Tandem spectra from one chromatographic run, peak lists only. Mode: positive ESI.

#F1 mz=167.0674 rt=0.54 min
m/z          Abundance %
83.050       4
96.040       3
103.056      7
108.016      3
109.063      4
119.029      4
120.081      100
121.081      9
123.041      4
125.990      4
131.042      4
134.036      4
149.054      7
167.068      55

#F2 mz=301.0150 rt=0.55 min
m/z          Abundance %
107.058      3
159.074      4
169.062      4
185.080      11
186.088      27
187.094      4
202.108      4
204.031      6
221.058      100
222.061      16
223.056      34
252.769      4
299.104      8
301.018      25

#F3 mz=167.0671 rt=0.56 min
m/z          Abundance %
79.055       4
91.006       5
103.055      6
105.968      6
117.036      5
120.081      100
121.081      11
123.043      5
127.981      4
131.049      7
143.984      4
148.078      10
149.063      8
167.068      70

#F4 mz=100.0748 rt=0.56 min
m/z          Abundance %
80.975       4
100.076      100

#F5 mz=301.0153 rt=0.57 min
m/z          Abundance %
133.061      4
157.078      4
169.065      10
170.072      6
185.084      21
186.090      40
203.049      5
204.029      10
219.040      9
221.058      100
222.059      9
223.055      32
299.147      6
301.015      7

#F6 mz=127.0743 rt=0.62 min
m/z          Abundance %
81.075       10
83.048       29
84.959       11
85.025       25
99.081       14
105.038      13
108.034      7
109.022      8
109.062      17
119.943      5
127.075      100

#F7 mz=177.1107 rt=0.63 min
m/z          Abundance %
81.071       6
95.084       4
97.064       29
111.079      4
119.051      4
123.086      13
130.023      3
141.090      100
143.091      4
154.057      3
158.053      5
158.111      4
159.102      18
172.956      4

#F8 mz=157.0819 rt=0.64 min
m/z          Abundance %
93.074       6
97.064       8
99.043       6
100.049      6
106.995      6
115.104      7
116.979      12
117.934      8
123.039      6
128.951      6
134.051      6
139.005      8
139.058      9
157.083      100

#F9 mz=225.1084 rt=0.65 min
m/z          Abundance %
99.080       8
122.034      8
122.059      8
127.081      8
139.106      6
140.984      7
151.029      7
172.951      9
182.134      6
186.089      13
188.060      6
206.077      10
207.062      10
225.111      100

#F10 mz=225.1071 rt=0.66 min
m/z          Abundance %
90.947       76
96.054       68
99.041       81
121.087      78
131.081      59
138.059      73
159.961      65
178.064      100
184.006      89
184.051      70
189.112      65
205.034      57
207.117      81
208.069      59

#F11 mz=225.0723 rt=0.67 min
m/z          Abundance %
91.055       13
110.015      13
118.017      12
121.084      8
123.074      9
136.929      12
149.077      13
154.939      10
160.074      12
188.050      10
206.081      38
208.058      17
222.899      9
225.073      100

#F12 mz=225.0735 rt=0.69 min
m/z          Abundance %
92.028       10
95.013       8
115.039      10
136.930      15
159.039      12
163.031      13
174.032      7
178.068      10
181.142      14
187.096      12
206.081      12
206.110      8
218.958      7
225.073      100

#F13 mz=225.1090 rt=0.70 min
m/z          Abundance %
138.059      9
147.116      8
154.998      10
167.045      13
180.070      20
181.145      8
182.940      8
186.087      15
187.095      11
188.103      11
198.968      7
212.835      12
219.072      8
225.108      100

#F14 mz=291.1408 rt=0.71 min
m/z          Abundance %
109.022      2
111.037      2
115.075      2
117.039      2
157.084      12
158.046      2
163.029      2
163.059      2
175.109      2
230.080      5
235.069      2
246.994      2
289.127      2
291.142      100

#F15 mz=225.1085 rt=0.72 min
m/z          Abundance %
95.048       7
131.084      6
141.913      8
142.976      5
150.056      7
153.012      6
153.055      6
178.046      6
179.082      9
193.106      6
207.139      6
213.986      7
223.053      7
225.111      100

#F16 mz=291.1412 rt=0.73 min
m/z          Abundance %
157.082      49
158.085      5
167.071      2
194.058      2
194.991      2
200.050      2
203.121      2
213.007      2
218.090      2
220.036      2
230.082      4
243.060      2
289.127      3
291.141      100

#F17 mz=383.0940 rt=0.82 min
m/z          Abundance %
103.035      7
125.060      10
153.088      7
183.073      7
183.100      14
209.012      10
209.073      6
222.072      7
225.077      7
225.109      24
295.107      10
364.161      9
381.153      7
383.096      100

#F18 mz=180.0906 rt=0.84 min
m/z          Abundance %
83.048       5
83.087       6
100.041      5
107.084      9
112.029      9
118.046      7
129.087      9
138.068      8
143.105      14
144.061      6
151.068      6
162.080      18
171.086      100
180.090      22

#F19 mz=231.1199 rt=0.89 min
m/z          Abundance %
107.087      8
114.092      7
118.088      7
121.104      6
128.071      7
158.083      8
165.070      7
175.079      8
176.071      10
179.072      6
186.005      10
207.003      8
227.025      9
231.118      100

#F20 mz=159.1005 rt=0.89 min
m/z          Abundance %
85.026       7
95.087       4
96.087       6
97.064       82
100.037      7
106.991      13
110.037      8
116.969      7
123.081      15
133.027      5
141.091      100
141.124      6
142.079      6
143.003      6

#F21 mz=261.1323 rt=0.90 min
m/z          Abundance %
110.039      1
125.097      3
143.105      4
162.084      3
167.010      1
171.083      4
171.106      1
173.080      1
180.090      18
181.050      2
197.197      2
199.065      3
242.050      2
261.130      100

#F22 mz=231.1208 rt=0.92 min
m/z          Abundance %
111.011      7
139.052      10
142.094      7
151.158      7
152.003      5
179.031      6
184.119      9
187.075      7
197.047      7
203.024      7
204.106      9
211.040      6
212.096      8
231.121      100

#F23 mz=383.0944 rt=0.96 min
m/z          Abundance %
135.091      7
145.044      8
160.992      8
178.074      7
181.110      8
182.020      10
183.098      20
221.035      9
223.049      10
223.094      16
225.072      8
225.110      55
291.925      10
383.096      100

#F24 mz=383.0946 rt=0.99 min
m/z          Abundance %
109.101      6
161.093      6
181.082      11
199.078      5
205.087      8
221.045      8
223.057      7
224.082      7
225.108      80
226.117      10
275.089      7
279.022      9
307.121      8
383.099      100

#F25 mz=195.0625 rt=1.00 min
m/z          Abundance %
105.066      8
107.066      5
143.108      5
166.047      8
172.951      6
177.090      4
190.971      4
195.064      100

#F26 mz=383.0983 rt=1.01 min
m/z          Abundance %
155.069      8
165.095      6
181.079      15
183.098      7
205.043      6
206.081      8
209.077      11
221.081      7
222.138      7
223.093      20
225.108      47
304.102      6
364.093      7
383.096      100

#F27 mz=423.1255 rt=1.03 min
m/z          Abundance %
123.043      8
127.045      7
139.040      34
143.105      13
181.086      20
223.098      6
225.113      13
226.105      8
226.126      7
249.074      8
251.086      10
265.068      11
267.120      16
291.084      100

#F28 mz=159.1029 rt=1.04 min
m/z          Abundance %
95.084       4
97.064       26
99.070       3
105.075      4
106.993      4
123.079      12
132.967      3
135.970      3
136.041      3
139.051      5
141.090      100
142.096      6
159.101      6

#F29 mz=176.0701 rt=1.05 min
m/z          Abundance %
88.046       8
93.076       15
98.069       9
99.078       19
109.102      8
119.089      8
132.043      8
139.045      10
141.048      8
141.090      100
157.043      8
159.099      30
163.043      9
176.072      31

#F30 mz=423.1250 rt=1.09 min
m/z          Abundance %
123.040      21
139.037      55
165.052      10
165.078      6
207.065      8
225.095      8
233.068      6
243.063      7
265.104      11
267.115      15
273.084      14
291.088      100
292.089      10
295.072      6

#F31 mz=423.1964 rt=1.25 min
m/z          Abundance %
123.042      14
139.038      48
140.042      6
165.056      11
223.093      78
224.099      14
225.107      100
226.090      8
227.100      10
250.076      7
256.084      6
267.079      6
291.085      78
292.090      19

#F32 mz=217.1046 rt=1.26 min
m/z          Abundance %
97.059       8
99.045       28
113.061      9
130.041      7
152.110      9
155.109      8
159.096      13
165.112      8
181.087      10
183.049      13
183.101      100
184.108      16
200.129      9
217.104      29

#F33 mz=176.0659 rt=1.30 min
m/z          Abundance %
110.033      6
114.995      7
123.025      7
131.069      7
134.940      6
141.030      7
141.089      16
142.100      6
145.019      13
154.058      25
159.111      5
160.107      5
172.937      7
176.069      100

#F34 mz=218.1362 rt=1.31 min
m/z          Abundance %
99.044       13
107.099      4
109.063      4
125.066      6
127.005      5
165.091      9
165.110      6
167.101      4
168.066      6
173.011      4
182.092      3
183.101      100
184.103      16
201.112      4

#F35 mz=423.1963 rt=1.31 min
m/z          Abundance %
123.041      11
139.039      18
161.058      5
165.056      6
179.068      5
181.085      5
207.062      5
223.092      100
224.092      6
225.072      6
225.110      60
239.080      6
291.087      64
292.085      9

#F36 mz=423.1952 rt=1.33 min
m/z          Abundance %
123.041      7
139.043      11
147.045      6
149.020      4
165.053      6
189.060      5
207.063      8
223.092      100
224.097      5
225.110      54
249.080      4
291.084      53
292.088      6
293.094      4

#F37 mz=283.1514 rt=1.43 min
m/z          Abundance %
123.078      8
125.100      8
137.022      7
164.045      8
165.047      12
215.027      8
218.058      9
223.136      14
229.127      9
244.963      9
247.070      8
257.070      7
261.070      9
283.150      100

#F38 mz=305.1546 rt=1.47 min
m/z          Abundance %
97.065       6
115.075      5
124.048      7
127.031      4
151.032      6
153.057      5
163.035      5
164.997      5
208.083      4
213.080      6
248.065      11
276.896      5
292.092      8
305.156      100

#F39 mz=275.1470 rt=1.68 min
m/z          Abundance %
140.986      6
145.020      9
156.139      14
158.080      5
159.088      6
183.983      6
205.078      6
210.962      7
251.156      5
257.105      7
259.013      5
259.876      5
265.044      5
275.145      100

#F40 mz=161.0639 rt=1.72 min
m/z          Abundance %
82.073       8
100.106      6
104.032      9
111.043      6
126.042      7
128.025      10
135.046      10
139.053      10
145.010      10
148.052      11
161.064      100

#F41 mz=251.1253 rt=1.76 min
m/z          Abundance %
89.059       3
132.084      4
149.095      3
165.117      4
173.058      3
177.110      4
187.077      4
190.031      4
215.136      4
220.061      4
232.004      3
233.140      4
249.114      3
251.127      100

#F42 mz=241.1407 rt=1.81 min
m/z          Abundance %
109.065      8
125.057      9
137.060      10
143.104      9
164.057      10
174.065      11
181.083      9
185.985      11
186.011      10
194.154      9
196.106      8
218.007      8
219.113      11
241.139      100

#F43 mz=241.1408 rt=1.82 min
m/z          Abundance %
85.050       9
97.030       14
109.063      7
123.080      11
123.120      7
125.057      6
159.116      11
179.107      7
185.082      6
195.109      8
207.141      11
219.051      9
239.111      7
241.139      100

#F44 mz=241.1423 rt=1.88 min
m/z          Abundance %
95.042       13
101.020      11
123.080      8
126.088      8
128.984      8
137.061      8
140.985      8
141.020      8
186.122      8
195.084      10
196.136      9
219.018      10
223.087      14
241.141      100

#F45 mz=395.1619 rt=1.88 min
m/z          Abundance %
209.078      100
210.080      8
211.078      4
212.030      5
222.082      4
227.094      5
269.125      5
277.099      6
291.129      5
293.076      9
315.014      7
327.150      5
351.130      13
393.171      7

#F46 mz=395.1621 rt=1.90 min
m/z          Abundance %
144.053      4
196.134      4
204.985      4
209.034      4
209.078      100
210.051      4
210.084      15
211.003      4
232.068      5
237.096      4
263.077      4
266.089      4
351.134      5
395.165      21

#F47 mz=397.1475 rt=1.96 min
m/z          Abundance %
139.062      4
145.046      4
163.075      3
167.069      9
209.088      9
214.068      5
234.083      4
235.099      7
261.065      4
281.142      3
307.118      4
351.124      3
395.149      13
397.149      100

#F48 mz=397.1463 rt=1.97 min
m/z          Abundance %
167.072      6
187.089      3
197.121      4
209.076      5
217.090      3
234.087      10
235.093      4
237.122      6
257.093      3
293.021      4
297.097      4
345.121      4
395.162      7
397.149      100

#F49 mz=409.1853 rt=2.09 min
m/z          Abundance %
177.012      2
188.044      4
192.064      2
223.093      6
241.143      2
247.123      2
251.124      5
278.160      3
299.102      3
365.147      4
391.194      10
406.670      4
407.164      3
409.184      100

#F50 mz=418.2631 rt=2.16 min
m/z          Abundance %
89.059       17
101.058      4
133.086      19
145.083      8
177.112      10
189.113      8
195.122      4
215.129      4
235.088      3
251.146      7
313.183      5
401.238      100
402.241      17
418.261      10

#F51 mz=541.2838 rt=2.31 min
m/z          Abundance %
163.078      1
181.016      1
181.051      13
199.059      2
265.138      2
268.166      1
281.135      5
283.153      10
297.125      1
299.143      1
325.086      2
343.091      1
479.570      1
541.283      100

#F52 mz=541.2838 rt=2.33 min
m/z          Abundance %
87.048       2
181.049      13
182.058      2
199.061      2
265.139      4
281.130      5
283.148      9
284.148      4
295.155      2
297.167      5
323.150      2
337.163      2
539.203      2
541.284      100

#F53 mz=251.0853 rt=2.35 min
m/z          Abundance %
79.039       53
87.041       43
107.081      43
122.062      69
123.099      72
125.075      38
135.115      100
171.098      41
172.091      55
181.085      50
186.051      45
193.055      98
218.055      40
251.084      45

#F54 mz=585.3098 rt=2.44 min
m/z          Abundance %
156.010      2
181.050      12
245.135      4
271.114      2
285.023      3
287.012      2
323.149      2
325.162      3
327.088      2
343.105      4
347.166      1
353.167      2
409.142      1
585.309      100

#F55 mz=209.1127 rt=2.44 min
m/z          Abundance %
93.066       6
97.070       7
99.078       9
119.088      7
123.038      7
125.097      22
133.061      9
133.099      11
151.109      14
153.089      13
173.136      16
193.113      10
193.135      8
209.115      100

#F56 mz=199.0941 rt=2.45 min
m/z          Abundance %
81.070       8
93.069       7
117.043      8
123.073      6
136.120      7
139.075      16
145.100      7
147.114      7
163.054      7
163.116      8
181.091      13
183.026      6
188.077      12
199.094      100

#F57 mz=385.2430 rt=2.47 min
m/z          Abundance %
89.060       100
103.075      17
119.082      9
133.084      55
147.098      20
177.111      45
187.068      9
191.144      10
209.110      11
221.139      17
225.103      15
283.162      10
383.201      30
385.239      54

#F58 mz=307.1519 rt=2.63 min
m/z          Abundance %
137.015      4
143.104      8
167.104      5
176.066      4
193.161      4
206.074      5
210.093      4
233.066      8
243.158      5
245.161      4
255.113      4
289.143      8
305.133      12
307.153      100

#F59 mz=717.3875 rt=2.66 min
m/z          Abundance %
181.047      2
245.114      2
249.162      2
297.141      2
298.149      2
323.155      2
353.195      2
367.133      2
378.141      2
381.205      1
399.187      2
455.266      2
499.189      5
717.389      100

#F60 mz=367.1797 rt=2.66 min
m/z          Abundance %
145.019      8
163.111      6
187.104      9
191.101      7
196.093      7
258.083      12
301.147      8
309.160      8
314.143      7
345.166      7
349.193      8
349.225      10
365.162      18
367.177      100

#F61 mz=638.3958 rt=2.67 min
m/z          Abundance %
87.045       8
89.060       30
133.087      28
177.115      16
181.050      13
283.151      13
307.156      13
330.151      7
339.167      8
352.205      8
379.172      9
621.366      80
622.372      22
638.400      100

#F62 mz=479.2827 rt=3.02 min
m/z          Abundance %
107.049      10
187.106      9
241.080      2
267.157      5
269.084      3
281.153      13
282.153      3
299.161      3
301.150      3
305.147      3
343.159      3
477.224      3
477.260      3
479.283      100

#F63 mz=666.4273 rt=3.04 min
m/z          Abundance %
89.058       21
133.082      36
137.058      18
335.186      38
339.174      19
351.179      67
351.217      16
365.198      17
367.208      18
381.235      16
395.187      20
421.217      19
649.402      19
666.430      100

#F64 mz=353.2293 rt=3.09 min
m/z          Abundance %
99.040       6
150.108      5
177.111      5
205.117      5
219.131      5
237.114      5
251.268      4
278.143      6
317.177      8
335.221      16
351.143      7
351.179      56
351.218      29
353.230      100

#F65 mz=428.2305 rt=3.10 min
m/z          Abundance %
89.061       5
107.083      2
144.078      4
166.091      2
188.100      3
210.114      4
232.071      2
232.131      2
349.175      2
383.172      2
425.215      3
425.724      6
426.228      5
428.230      100

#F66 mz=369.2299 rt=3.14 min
m/z          Abundance %
87.043       8
89.060       28
102.067      18
133.087      40
155.096      9
177.111      16
184.120      6
221.144      6
309.166      10
349.197      5
350.199      8
351.172      8
351.199      6
367.209      100

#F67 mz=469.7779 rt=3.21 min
m/z          Abundance %
89.060       29
133.085      91
155.102      29
166.090      36
173.109      19
177.108      24
188.102      42
210.116      21
232.128      33
323.151      25
461.265      32
461.766      43
467.260      100
468.264      41

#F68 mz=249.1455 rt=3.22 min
m/z          Abundance %
81.070       4
95.047       8
97.063       5
112.075      4
127.113      5
133.099      6
137.027      5
157.076      5
178.033      4
218.072      6
229.072      4
235.064      6
247.081      4
249.146      100

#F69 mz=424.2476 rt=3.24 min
m/z          Abundance %
89.060       100
124.081      23
133.084      50
144.075      26
155.095      18
166.090      50
171.109      21
173.097      21
177.112      38
188.103      32
210.118      30
232.126      33
305.123      17
424.242      26

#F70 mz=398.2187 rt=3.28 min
m/z          Abundance %
89.059       7
127.088      3
161.120      2
175.095      3
225.107      3
258.100      3
277.098      3
278.116      4
281.117      3
373.711      3
383.260      3
395.708      6
396.228      7
398.218      100

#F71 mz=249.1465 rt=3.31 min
m/z          Abundance %
93.059       2
126.038      2
148.050      3
169.075      5
183.041      4
184.100      3
188.118      2
191.079      2
193.022      2
198.069      2
231.103      2
236.119      4
236.971      2
249.144      100

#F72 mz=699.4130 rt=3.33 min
m/z          Abundance %
89.060       2
181.049      4
349.157      1
393.200      2
419.140      1
421.220      1
471.163      2
533.287      1
562.696      1
608.686      1
696.458      2
697.334      1
697.390      2
699.414      100

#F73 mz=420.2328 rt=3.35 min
m/z          Abundance %
89.060       14
133.085      11
139.072      5
141.090      10
146.089      6
166.090      5
177.108      7
210.115      5
217.124      4
245.137      9
417.720      5
417.759      5
418.228      8
420.233      100

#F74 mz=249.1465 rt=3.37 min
m/z          Abundance %
101.087      3
145.097      4
175.109      4
181.094      3
187.019      5
187.087      4
205.072      4
209.105      4
219.080      4
220.078      5
233.153      4
237.076      3
247.095      8
249.146      100

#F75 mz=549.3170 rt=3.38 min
m/z          Abundance %
89.060       44
133.085      100
166.091      35
177.112      41
188.102      44
210.114      22
225.092      16
232.129      37
298.170      23
378.098      16
378.144      13
493.310      17
547.282      17
549.314      41

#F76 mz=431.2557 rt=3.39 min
m/z          Abundance %
89.060       100
131.071      12
133.087      65
133.109      16
144.072      22
157.088      18
166.092      54
177.112      55
186.087      13
210.114      26
221.142      24
223.148      13
261.138      14
337.145      12

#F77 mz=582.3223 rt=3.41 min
m/z          Abundance %
89.060       4
133.085      12
177.114      2
184.075      17
232.129      6
235.098      3
340.117      2
571.329      7
579.318      14
579.817      5
579.849      6
580.267      3
580.349      9
582.325      100

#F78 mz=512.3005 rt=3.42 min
m/z          Abundance %
89.061       100
133.087      56
144.081      26
166.093      58
177.112      52
188.104      49
195.112      41
217.128      17
221.140      18
303.128      20
477.274      29
509.239      23
509.275      64
509.299      47

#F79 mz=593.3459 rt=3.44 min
m/z          Abundance %
89.058       90
133.086      100
144.075      45
166.089      55
177.110      68
188.104      61
210.121      20
221.138      22
232.127      37
254.144      23
283.161      17
307.173      33
591.299      23
593.347      62

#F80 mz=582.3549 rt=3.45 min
m/z          Abundance %
89.060       96
102.066      19
133.085      100
146.094      22
155.100      22
168.108      21
175.099      20
177.112      81
199.126      44
221.138      46
243.153      16
265.164      37
579.288      13
579.347      24

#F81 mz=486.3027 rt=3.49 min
m/z          Abundance %
89.060       80
124.078      18
133.088      100
134.089      22
146.092      24
153.099      21
155.100      41
168.107      17
177.111      84
188.103      19
199.127      19
317.110      19
483.259      23
483.769      30

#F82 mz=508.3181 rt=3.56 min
m/z          Abundance %
87.043       24
89.058       60
102.067      20
124.082      28
133.085      100
146.094      24
155.100      31
177.112      80
199.126      23
221.136      22
265.157      21
505.277      19
505.777      17
506.239      18

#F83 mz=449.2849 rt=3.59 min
m/z          Abundance %
87.044       26
89.057       73
102.067      22
111.072      16
124.082      26
125.096      16
133.084      100
147.102      15
155.100      49
177.112      63
206.133      22
227.129      25
245.136      35
333.198      18

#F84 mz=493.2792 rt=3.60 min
m/z          Abundance %
89.060       7
133.086      10
162.108      3
189.043      4
202.119      3
209.079      3
232.132      4
235.155      4
239.137      5
251.080      3
490.274      18
490.779      8
491.265      18
493.278      100

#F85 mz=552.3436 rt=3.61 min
m/z          Abundance %
89.059       86
102.067      18
129.089      17
133.085      100
134.090      24
155.098      37
162.110      21
177.111      63
199.126      32
243.149      17
291.155      17
321.164      22
549.312      73
550.302      23

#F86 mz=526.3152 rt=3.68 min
m/z          Abundance %
89.058       100
124.079      25
133.085      54
144.079      46
166.091      80
177.114      57
188.102      42
210.116      48
221.140      34
232.131      27
239.137      25
254.142      25
523.254      47
523.283      82

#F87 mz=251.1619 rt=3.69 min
m/z          Abundance %
83.086       6
119.016      6
121.099      6
125.093      8
168.062      6
174.068      10
176.117      7
179.060      9
184.038      6
207.134      7
212.036      8
223.071      10
227.104      11
251.159      100

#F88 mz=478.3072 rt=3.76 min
m/z          Abundance %
87.045       28
89.060       100
102.069      30
133.086      74
155.095      20
161.098      22
178.117      29
227.124      28
251.158      55
475.265      31
475.764      25
476.261      29
476.583      33
476.769      28

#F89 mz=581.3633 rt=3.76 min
m/z          Abundance %
89.060       56
133.085      48
144.077      19
155.102      20
177.110      24
184.071      31
184.120      18
188.097      21
221.137      20
254.143      18
349.197      15
351.211      15
578.324      26
579.344      100

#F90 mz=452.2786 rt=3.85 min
m/z          Abundance %
80.054       36
87.045       31
89.059       31
144.108      26
151.077      32
166.094      29
335.179      77
337.187      28
363.202      30
377.211      30
393.208      29
433.258      57
449.257      47
450.250      100

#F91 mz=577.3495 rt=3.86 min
m/z          Abundance %
89.060       96
123.072      32
129.092      32
133.086      56
177.114      60
202.114      25
215.052      30
231.150      30
239.134      35
257.970      24
399.183      28
405.185      29
575.281      47
575.317      100
